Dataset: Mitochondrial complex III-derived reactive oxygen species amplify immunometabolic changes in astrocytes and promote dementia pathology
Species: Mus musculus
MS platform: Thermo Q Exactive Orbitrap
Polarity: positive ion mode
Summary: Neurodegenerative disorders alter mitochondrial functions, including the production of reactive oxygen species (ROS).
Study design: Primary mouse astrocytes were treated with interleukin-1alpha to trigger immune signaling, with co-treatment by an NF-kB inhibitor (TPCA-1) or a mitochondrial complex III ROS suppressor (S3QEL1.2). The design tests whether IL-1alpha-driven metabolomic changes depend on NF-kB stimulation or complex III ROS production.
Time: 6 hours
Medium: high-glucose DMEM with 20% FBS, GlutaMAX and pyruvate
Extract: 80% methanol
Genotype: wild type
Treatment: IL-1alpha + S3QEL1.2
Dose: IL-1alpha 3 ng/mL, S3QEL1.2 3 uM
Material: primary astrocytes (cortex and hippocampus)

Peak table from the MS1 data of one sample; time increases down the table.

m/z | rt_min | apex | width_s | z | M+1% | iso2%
187.000 | 12.37 | 5.4e4 | 16 | - | - | -
402.904 | 12.37 | 3.7e4 | 27 | - | - | -
294.937 | 12.39 | 2.7e5 | 16 | - | - | -
311.964 | 12.39 | 2.0e5 | 18 | - | - | -
203.006 | 12.39 | 1.1e5 | 30 | - | - | -
588.868 | 12.39 | 9.1e4 | 17 | - | - | -
899.824 | 12.39 | 8.9e4 | 12 | - | - | -
801.847 | 12.39 | 8.6e4 | 14 | - | - | -
322.992 | 12.39 | 5.4e4 | 16 | - | - | -
175.006 | 12.39 | 5.2e4 | 14 | - | - | -
122.060 | 12.39 | 3.8e4 | 91 | - | - | -
147.026 | 12.39 | 3.5e4 | 12 | - | - | -
447.067 | 12.41 | 3.3e5 | 16 | 1 | 14 | -
233.059 | 12.41 | 3.3e5 | 14 | - | - | -
399.904 | 12.41 | 3.2e5 | 25 | - | - | -
193.032 | 12.41 | 2.4e5 | 14 | - | - | -
507.918 | 12.41 | 1.9e5 | 18 | - | - | -
620.799 | 12.41 | 1.8e5 | 32 | - | - | -
266.966 | 12.41 | 1.2e5 | 17 | - | - | -
703.871 | 12.41 | 1.0e5 | 17 | - | - | -
348.070 | 12.41 | 9.4e4 | 20 | - | - | -
320.934 | 12.41 | 7.2e4 | 24 | - | - | -
341.003 | 12.41 | 6.7e4 | 10 | - | - | -
252.053 | 12.41 | 6.5e4 | 17 | - | - | -
318.883 | 12.41 | 5.7e4 | 24 | - | - | -
222.957 | 12.41 | 5.2e4 | 18 | - | - | -
82.048 | 12.41 | 4.4e4 | 171 | - | - | -
655.787 | 12.41 | 3.9e4 | 5 | - | - | -
302.922 | 12.41 | 3.9e4 | 19 | - | - | -
174.022 | 12.41 | 3.7e4 | 14 | - | - | -
633.786 | 12.41 | 3.5e4 | 19 | - | - | -
353.920 | 12.43 | 4.0e5 | 38 | 1 | 7 | -
100.021 | 12.43 | 2.2e5 | 16 | - | - | -
514.836 | 12.43 | 1.3e5 | 39 | - | - | -
997.801 | 12.43 | 4.5e4 | 14 | - | - | -
338.890 | 12.43 | 4.3e4 | 37 | - | - | -
81.033 | 12.43 | 4.1e4 | 39 | - | - | -
126.128 | 12.43 | 3.4e4 | 81 | - | - | -
191.066 | 12.45 | 3.4e5 | 20 | - | - | -
300.084 | 12.45 | 8.4e4 | 19 | - | - | -
102.037 | 12.45 | 3.2e4 | 11 | - | - | -
418.856 | 12.47 | 1.2e5 | 24 | - | - | -
256.927 | 12.47 | 9.1e4 | 27 | - | - | -
146.021 | 12.47 | 4.9e4 | 7 | - | - | -
194.048 | 12.47 | 4.5e4 | 45 | - | - | -
170.011 | 12.47 | 4.2e4 | 8 | - | - | -
127.050 | 12.47 | 4.1e4 | 255 | - | - | -
238.071 | 12.47 | 3.6e4 | 102 | - | - | -
135.048 | 12.47 | 3.1e4 | 25 | - | - | -
573.819 | 12.49 | 2.9e5 | 30 | 1 | 12 | -
155.010 | 12.49 | 2.7e5 | 24 | - | - | -
476.826 | 12.49 | 1.7e5 | 29 | - | - | -
88.039 | 12.49 | 1.6e5 | 23 | - | - | -
395.876 | 12.49 | 1.3e5 | 27 | - | - | -
636.758 | 12.49 | 1.2e5 | 23 | - | - | -
396.860 | 12.49 | 9.4e4 | 38 | - | - | -
196.036 | 12.49 | 6.7e4 | 24 | - | - | -
172.037 | 12.49 | 6.6e4 | 25 | - | - | -
686.844 | 12.49 | 5.6e4 | 14 | - | - | -
202.107 | 12.49 | 5.3e4 | 76 | - | - | -
188.091 | 12.49 | 4.7e4 | 67 | - | - | -
302.980 | 12.49 | 3.4e4 | 16 | - | - | -
684.254 | 12.49 | 3.3e4 | 27 | - | - | -
416.831 | 12.49 | 3.3e4 | 23 | - | - | -
150.040 | 12.51 | 1.2e5 | 20 | - | - | -
242.642 | 12.51 | 1.2e5 | 17 | 2 | 24 | -
97.028 | 12.51 | 9.6e4 | 24 | - | - | -
794.702 | 12.51 | 4.0e4 | 27 | - | - | -
498.877 | 12.51 | 3.9e4 | 27 | - | - | -
205.154 | 12.51 | 3.7e4 | 19 | - | - | -
151.061 | 12.51 | 3.5e4 | 120 | - | - | -
713.752 | 12.51 | 3.0e4 | 23 | - | - | -
213.015 | 12.53 | 1.1e5 | 23 | - | - | -
493.853 | 12.53 | 7.8e4 | 38 | - | - | -
811.728 | 12.53 | 4.2e4 | 37 | - | - | -
140.034 | 12.53 | 4.2e4 | 90 | - | - | -
254.042 | 12.53 | 3.8e4 | 16 | - | - | -
531.863 | 12.55 | 1.1e5 | 40 | - | - | -
417.926 | 12.55 | 8.7e4 | 29 | - | - | -
205.118 | 12.55 | 5.4e4 | 9 | - | - | -
154.049 | 12.55 | 4.5e4 | 58 | - | - | -
616.759 | 12.55 | 4.3e4 | 25 | - | - | -
192.043 | 12.57 | 1.6e5 | 21 | - | - | -
165.066 | 12.57 | 3.6e4 | 83 | - | - | -
440.845 | 12.57 | 3.4e4 | 42 | - | - | -
200.031 | 12.59 | 6.2e4 | 17 | - | - | -
435.883 | 12.59 | 4.5e4 | 32 | - | - | -
164.070 | 12.59 | 3.5e4 | 215 | - | - | -
637.826 | 12.61 | 9.4e4 | 33 | - | - | -
260.053 | 12.63 | 2.1e5 | 15 | - | - | -
658.740 | 12.63 | 2.0e5 | 35 | - | - | -
145.049 | 12.65 | 1.6e5 | 16 | - | - | -
190.071 | 12.65 | 1.4e5 | 46 | - | - | -
278.063 | 12.65 | 1.2e5 | 22 | - | - | -
454.815 | 12.65 | 9.4e4 | 45 | - | - | -
422.882 | 12.65 | 6.3e4 | 37 | - | - | -
120.966 | 12.65 | 5.6e4 | 44 | - | - | -
207.005 | 12.65 | 4.9e4 | 17 | - | - | -
382.959 | 12.65 | 4.0e4 | 16 | - | - | -
224.031 | 12.65 | 3.9e4 | 11 | - | - | -
